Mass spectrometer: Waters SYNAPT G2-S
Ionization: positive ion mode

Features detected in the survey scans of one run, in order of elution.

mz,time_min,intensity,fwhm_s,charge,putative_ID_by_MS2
602.7045,8.64,2.2e4,21,3,
647.4246,8.64,1.9e4,13,-,
617.3797,8.64,1.7e4,34,3,
601.0519,8.64,1.1e4,21,-,
666.0769,8.64,8.5e3,39,-,
124.9645,8.64,8.2e3,102,-,
843.5255,8.64,5.6e3,69,-,
203.1642,8.64,5.6e3,53,-,
610.3856,8.64,4.5e3,21,-,
614.3899,8.70,1.3e5,18,2,
709.4498,8.70,8.2e4,13,2,
731.4630,8.70,6.3e4,21,-,
558.6784,8.70,3.8e4,21,3,
706.9718,8.70,3.4e4,16,2,
573.3532,8.70,3.2e4,18,3,
728.9853,8.70,3.1e4,13,-,
826.5234,8.70,2.1e4,13,1,
603.3981,8.70,1.8e4,13,-,
698.4559,8.70,1.8e4,13,-,
636.7258,8.70,1.4e4,34,3,
651.7365,8.70,1.1e4,35,-,
635.4073,8.70,1.0e4,26,-,
718.4404,8.70,8.9e3,16,-,
574.3567,8.70,6.8e3,25,-,
595.3657,8.70,5.3e3,48,-,
310.2046,8.70,4.0e3,21,-,
184.0733,8.77,1.3e5,21,-,
592.3768,8.77,9.6e4,16,2,
687.4369,8.77,9.4e4,25,2,
684.9590,8.77,4.6e4,13,-,
782.4973,8.77,3.6e4,13,2,
240.0993,8.77,3.2e4,26,-,
804.5105,8.77,2.9e4,13,2,
544.0027,8.77,2.8e4,25,-,
607.7106,8.77,2.0e4,21,-,
622.0511,8.77,1.8e4,21,-,
802.5325,8.77,1.4e4,13,-,
620.3979,8.77,1.3e4,16,-,
605.7232,8.77,1.1e4,21,-,
159.1381,8.77,8.8e3,65,-,
677.4464,8.77,8.7e3,21,-,
696.4241,8.77,8.6e3,16,-,
697.4316,8.77,6.9e3,39,-,
643.4108,8.85,1.2e5,14,2,
665.4237,8.85,8.9e4,21,-,
548.3509,8.85,7.4e4,14,-,
365.1351,8.85,6.2e4,18,-,
738.4704,8.85,5.9e4,18,-,
640.9327,8.85,4.8e4,14,-,
760.4838,8.85,4.5e4,14,2,
578.0255,8.85,2.7e4,26,3,
592.7009,8.85,2.3e4,21,3,
576.3721,8.85,1.6e4,14,-,
641.4002,8.85,1.5e4,21,3,
749.4900,8.85,1.1e4,21,-,
537.3571,8.85,9.8e3,26,-,
670.7493,8.85,8.4e3,48,-,
496.3383,8.91,3.6e6,18,1,LPC 16:0; C24H50NO7P [M+H]+
519.3259,8.91,1.2e5,25,-,
621.3977,8.91,7.7e4,18,1,
716.4580,8.91,6.6e4,18,2,
104.1070,8.91,3.5e4,25,-,
713.9799,8.91,3.1e4,13,-,
811.5161,8.91,2.4e4,26,-,
705.4659,8.91,1.5e4,38,1,
626.7234,8.91,1.1e4,30,3,
625.0697,8.91,8.4e3,25,-,
725.4426,8.91,8.3e3,43,-,
630.3877,8.91,8.2e3,18,-,
705.1067,8.91,3.8e3,21,-,
689.4471,8.91,3.8e3,30,-,
694.4444,9.00,6.7e4,23,1,
599.3848,9.00,5.9e4,18,1,
691.9666,9.00,3.5e4,14,-,
789.5049,9.00,2.7e4,14,1,
597.3718,9.00,2.2e4,23,-,
545.3380,9.00,1.6e4,18,-,
612.0473,9.00,1.2e4,21,3,
680.9183,9.00,1.1e4,21,2,
660.7453,9.00,1.0e4,35,-,
702.9336,9.00,1.0e4,21,-,
661.4127,9.00,7.4e3,26,-,
699.9529,9.00,5.0e3,26,-,
693.4699,9.00,3.8e3,18,-,
650.4184,9.06,7.8e4,26,2,
672.4316,9.06,7.3e4,14,2,
745.4793,9.06,4.1e4,13,1,
767.4912,9.06,3.4e4,18,-,
658.4060,9.06,1.6e4,18,-,
631.3941,9.06,1.4e4,44,3,
840.5401,9.06,1.4e4,16,-,
646.0708,9.06,9.8e3,26,3,
556.3626,9.06,9.2e3,21,-,
684.4200,9.06,6.2e3,35,-,
695.1004,9.06,4.5e3,34,-,
610.3731,9.06,4.0e3,21,-,
723.4656,9.14,4.6e4,16,2,
818.5261,9.14,1.5e4,12,-,
614.3824,9.14,1.1e4,18,-,
615.4010,9.14,1.0e4,13,-,
617.3873,9.14,8.8e3,30,-,
635.4007,9.14,5.6e3,18,-,
727.4581,9.21,6.1e4,13,1,
771.4852,9.21,5.2e4,21,-,
679.4398,9.21,4.5e4,13,-,
683.4324,9.21,3.2e4,13,-,
774.4994,9.21,2.3e4,25,-,
815.5101,9.21,2.1e4,13,1,
587.3700,9.21,1.2e4,18,-,
650.7419,9.21,8.6e3,34,3,
665.7506,9.21,7.6e3,34,-,
639.4037,9.27,4.3e4,25,-,
657.4263,9.27,3.8e4,13,-,
752.4808,9.27,2.8e4,68,-,
636.0670,9.27,8.9e3,18,-,
720.4446,9.27,5.4e3,30,-,
673.1699,9.27,3.5e3,21,-,
730.4717,9.35,2.5e4,30,-,
621.3881,9.35,1.3e4,38,-,
665.9137,9.35,8.1e3,30,-,
686.4442,9.42,2.8e4,21,-,
803.5156,9.42,1.4e4,48,-,
655.4123,9.42,1.2e4,35,-,
754.4783,9.42,1.2e4,43,1,
133.0860,9.42,8.3e3,90,-,
147.1016,9.42,6.1e3,69,-,
191.1278,9.42,6.0e3,78,-,
759.4898,9.50,1.8e4,56,-,
827.5121,9.50,1.3e4,26,-,
834.5276,9.50,1.0e4,53,-,
706.4512,9.50,9.8e3,26,-,
577.3627,9.50,7.0e3,18,-,
642.4125,9.56,2.1e4,35,-,
664.4289,9.56,2.0e4,23,-,
737.4720,9.56,2.0e4,56,2,
719.4578,9.56,1.9e4,77,-,
768.4795,9.56,1.8e4,48,-,
717.4498,9.56,1.6e4,48,-,
708.4516,9.56,1.6e4,64,2,
681.4335,9.56,1.6e4,69,-,
700.4328,9.56,1.5e4,21,-,
770.4887,9.56,1.5e4,39,-,
660.4173,9.56,1.5e4,64,-,
792.5078,9.56,1.5e4,60,-,
650.4098,9.56,1.4e4,55,-,
654.4121,9.56,1.4e4,69,-,
814.5167,9.56,1.2e4,72,-,
632.3966,9.56,1.1e4,23,-,
713.4385,9.56,1.1e4,51,-,
812.5043,9.56,1.0e4,64,-,
643.4038,9.56,9.9e3,60,-,
736.4825,9.56,9.8e3,26,-,
844.5297,9.56,9.6e3,55,1,
847.5444,9.56,9.6e3,30,-,
738.9594,9.56,9.1e3,34,-,
626.3945,9.56,8.9e3,21,-,
722.9612,9.56,8.6e3,51,-,
754.4627,9.56,8.1e3,73,-,
672.9183,9.56,7.9e3,55,-,
718.4631,9.56,7.5e3,60,-,
778.3077,9.56,7.4e3,30,-,
680.4214,9.65,2.3e4,39,-,
693.4405,9.65,2.2e4,69,-,
733.4608,9.65,2.2e4,26,-,
724.4486,9.65,2.0e4,39,-,
668.4162,9.65,2.0e4,39,2,
746.4665,9.65,2.0e4,39,1,
787.4980,9.65,2.0e4,39,-,
739.4614,9.65,2.0e4,43,-,
797.4967,9.65,2.0e4,44,-,
695.4264,9.65,1.9e4,35,-,
753.4698,9.65,1.9e4,51,-,
720.4557,9.65,1.8e4,35,-,
665.4149,9.65,1.8e4,60,-,
755.4752,9.65,1.8e4,56,-,
826.5196,9.65,1.7e4,60,-,
731.4608,9.65,1.7e4,56,-,
675.4220,9.65,1.7e4,43,-,
796.5062,9.65,1.7e4,46,-,
684.4341,9.65,1.6e4,95,-,
772.4918,9.65,1.6e4,44,-,
801.5010,9.65,1.5e4,39,1,
742.4664,9.65,1.5e4,25,-,
783.4865,9.65,1.5e4,30,-,
778.4923,9.65,1.5e4,60,-,
645.4070,9.65,1.5e4,26,-,
690.4281,9.65,1.5e4,39,-,
699.4380,9.65,1.5e4,51,-,
715.4631,9.65,1.4e4,42,-,
821.5175,9.65,1.4e4,26,1,
636.3958,9.65,1.4e4,44,-,
795.5118,9.65,1.4e4,81,-,
779.4838,9.65,1.4e4,48,-,
757.4835,9.65,1.3e4,39,-,
704.4460,9.65,1.3e4,65,-,
674.4183,9.65,1.3e4,55,-,
647.4061,9.65,1.3e4,21,-,
825.5267,9.65,1.3e4,60,-,
744.4824,9.65,1.2e4,34,-,
649.4165,9.65,1.2e4,97,-,
833.5299,9.65,1.2e4,69,-,
837.5266,9.65,1.2e4,55,-,
759.4713,9.65,1.1e4,55,-,
763.4764,9.65,1.1e4,51,-,
620.3993,9.65,1.1e4,30,-,
841.5233,9.65,1.1e4,34,-,
729.9689,9.65,1.0e4,55,-,
751.9812,9.65,1.0e4,64,-,
691.9337,9.65,1.0e4,39,2,
843.5379,9.65,9.7e3,46,-,
668.2479,9.65,9.5e3,39,-,
723.7872,9.65,9.5e3,39,-,
669.4312,9.65,9.4e3,65,-,
671.9267,9.65,9.2e3,39,-,
660.9108,9.65,9.2e3,35,-,
694.7700,9.65,9.2e3,52,-,
794.5081,9.65,9.1e3,21,-,
634.4119,9.65,9.1e3,34,-,
709.9340,9.65,9.0e3,18,-,
730.9626,9.65,8.8e3,46,-,
652.4198,9.65,8.7e3,39,-,
673.9307,9.65,8.4e3,35,-,
729.0620,9.65,8.3e3,46,-,
705.9400,9.65,8.2e3,30,-,
762.8137,9.65,8.1e3,34,-,
732.9636,9.65,8.0e3,72,-,
824.5334,9.65,7.9e3,84,-,
698.4281,9.65,7.7e3,43,-,
744.9747,9.65,7.6e3,35,-,
714.1150,9.65,7.3e3,48,-,
718.7850,9.65,7.0e3,46,-,
775.3036,9.65,6.9e3,34,-,
711.4485,9.71,2.1e4,64,-,
761.4782,9.71,2.0e4,34,-,
701.4434,9.71,1.9e4,39,2,
686.4289,9.71,1.9e4,25,2,
697.4390,9.71,1.8e4,48,-,
741.4600,9.71,1.7e4,44,-,
762.4794,9.71,1.6e4,48,2,
658.4151,9.71,1.6e4,39,-,
698.4458,9.71,1.6e4,56,-,
740.4682,9.71,1.5e4,60,2,
791.4987,9.71,1.5e4,25,-,
773.4903,9.71,1.5e4,43,2,
673.4206,9.71,1.5e4,39,-,
790.4964,9.71,1.5e4,39,-,
799.5063,9.71,1.5e4,60,-,
750.4659,9.71,1.4e4,35,-,
810.5199,9.71,1.4e4,51,-,
786.4960,9.71,1.3e4,60,-,
653.4054,9.71,1.3e4,64,-,
710.4366,9.71,1.3e4,55,-,
798.5110,9.71,1.3e4,30,-,
777.4920,9.71,1.3e4,39,-,
806.5115,9.71,1.2e4,39,-,
675.4374,9.71,1.2e4,30,-,
727.4447,9.71,1.2e4,39,-,
754.4890,9.71,1.2e4,94,-,
829.5209,9.71,1.2e4,25,1,
688.4252,9.71,1.1e4,51,-,
788.5136,9.71,1.1e4,26,-,
771.4759,9.71,1.1e4,30,-,
840.5307,9.71,1.1e4,48,-,
800.4965,9.71,1.1e4,48,2,
744.4604,9.71,1.1e4,30,-,
719.4691,9.71,1.0e4,107,-,
719.2699,9.71,1.0e4,42,-,
848.5375,9.71,1.0e4,48,-,
691.7710,9.71,9.6e3,30,-,
736.4518,9.71,9.5e3,60,-,
849.5351,9.71,9.2e3,39,-,
679.9262,9.71,9.0e3,60,-,
684.4225,9.71,8.6e3,39,3,
670.0889,9.71,7.6e3,34,3,
656.9210,9.71,7.4e3,60,-,
707.4328,9.71,7.4e3,44,-,
749.9691,9.71,6.8e3,35,-,
719.7806,9.71,6.3e3,43,-,
769.4687,9.71,6.3e3,25,-,
311.2554,9.77,6.3e4,18,-,
694.4359,9.77,1.9e4,60,2,
735.4664,9.77,1.8e4,35,-,
714.4567,9.77,1.8e4,55,-,
685.4322,9.77,1.8e4,72,-,
689.4314,9.77,1.7e4,81,-,
672.4211,9.77,1.7e4,69,-,
766.4920,9.77,1.6e4,56,2,
782.4930,9.77,1.6e4,69,-,
767.4831,9.77,1.6e4,60,2,
756.4812,9.77,1.6e4,30,-,
722.4649,9.77,1.5e4,74,-,
677.4200,9.77,1.5e4,48,-,
764.4787,9.77,1.4e4,72,-,
644.4025,9.77,1.2e4,64,-,
707.9553,9.77,1.1e4,56,-,
663.4098,9.77,1.1e4,48,-,
807.5137,9.77,1.1e4,93,-,
732.0651,9.77,1.1e4,47,-,
700.9470,9.77,1.0e4,60,-,
819.5212,9.77,1.0e4,65,-,
752.9723,9.77,1.0e4,46,-,
648.4019,9.77,9.9e3,56,-,
686.2719,9.77,9.7e3,30,-,
761.2879,9.77,9.4e3,30,-,
836.5344,9.77,9.2e3,55,-,
765.4722,9.77,9.1e3,64,-,
725.1281,9.77,9.1e3,35,3,
712.2730,9.77,9.1e3,42,-,
794.4921,9.77,8.6e3,30,-,
735.0645,9.77,8.1e3,34,-,
750.4924,9.77,8.0e3,43,-,
734.2764,9.77,7.9e3,77,-,
170.0966,9.77,7.8e3,247,-,
624.3846,9.77,7.8e3,39,-,
687.9224,9.77,7.8e3,30,-,
808.5029,9.77,7.5e3,72,-,
797.0004,9.77,6.5e3,48,-,
713.4584,9.86,1.7e4,42,-,
734.4661,9.86,1.7e4,76,2,
726.4584,9.86,1.7e4,34,-,
705.4488,9.86,1.7e4,65,-,
676.4300,9.86,1.6e4,42,-,
781.4982,9.86,1.6e4,81,-,
728.4593,9.86,1.4e4,60,-,
718.4487,9.86,1.4e4,60,2,
742.4806,9.86,1.4e4,26,-,
667.4207,9.86,1.4e4,73,-,
715.4447,9.86,1.4e4,39,-,
751.4859,9.86,1.3e4,69,-,
704.4599,9.86,1.3e4,26,-,
756.4695,9.86,1.2e4,46,-,
793.5036,9.86,1.2e4,51,-,
777.4813,9.86,1.0e4,53,-,
703.9448,9.86,9.6e3,60,-,
717.9571,9.86,9.1e3,77,-,
839.5413,9.86,8.9e3,60,-,
706.6347,9.86,8.2e3,42,-,
763.2966,9.86,7.6e3,68,-,
759.9820,9.86,7.5e3,47,-,
796.0105,9.86,7.5e3,39,-,
664.9191,9.86,7.0e3,90,-,
748.4914,9.86,6.9e3,38,-,
712.4476,9.92,1.6e4,56,2,
696.4408,9.92,1.6e4,35,-,
755.4858,9.92,1.6e4,30,-,
743.4664,9.92,1.5e4,64,-,
729.4523,9.92,1.4e4,74,-,
784.4986,9.92,1.3e4,39,-,
688.4407,9.92,1.3e4,48,2,
760.4822,9.92,1.3e4,42,-,
733.4731,9.92,1.2e4,54,-,
723.9528,9.92,1.0e4,35,-,
719.9566,9.92,9.2e3,25,-,
780.5082,9.92,9.1e3,94,2,
741.4821,9.92,9.1e3,21,-,
726.0614,9.92,8.7e3,52,-,
640.4145,9.92,8.4e3,25,-,
758.9886,9.92,8.2e3,51,-,
746.6735,9.92,7.9e3,63,-,
642.3989,9.92,7.8e3,85,-,
703.1162,9.92,7.5e3,33,-,
789.0009,9.92,5.7e3,38,-,
682.4263,10.00,1.5e4,69,-,
749.4743,10.00,1.5e4,69,-,
785.4894,10.00,1.5e4,43,-,
670.4263,10.00,1.4e4,47,-,
721.4472,10.00,1.4e4,60,-,
747.4730,10.00,1.4e4,37,-,
729.4653,10.00,1.2e4,73,-,
783.5053,10.00,1.2e4,46,-,
707.2662,10.00,1.2e4,51,-,
746.4858,10.00,1.2e4,85,-,
661.4198,10.00,1.1e4,34,-,
707.4596,10.00,1.0e4,73,-,
746.2780,10.00,9.8e3,47,-,
633.3960,10.00,9.5e3,39,-,
655.4072,10.00,8.5e3,30,-,
724.9623,10.00,8.0e3,55,-,
689.2679,10.00,7.1e3,22,-,
699.4511,10.06,1.3e4,33,-,
662.4164,10.06,1.1e4,67,-,
657.4151,10.06,1.1e4,60,-,
771.4940,10.06,1.0e4,43,-,
715.2885,10.06,9.5e3,30,-,
672.4368,10.06,8.6e3,67,-,
689.4501,10.06,8.5e3,30,-,
765.5018,10.06,7.6e3,106,-,
767.0873,10.06,7.1e3,17,-,
708.2885,10.06,6.7e3,21,-,
741.0689,10.06,6.6e3,21,-,
738.6582,10.06,6.6e3,26,-,
788.4986,10.15,1.5e4,55,-,
700.4457,10.15,1.4e4,51,-,
691.4351,10.15,1.4e4,81,-,
690.4432,10.15,1.2e4,63,2,
678.4385,10.15,1.0e4,111,-,
784.5056,10.15,1.0e4,42,-,
719.8626,10.15,9.4e3,21,-,
726.4676,10.15,9.3e3,50,-,
785.5112,10.15,9.1e3,37,-,
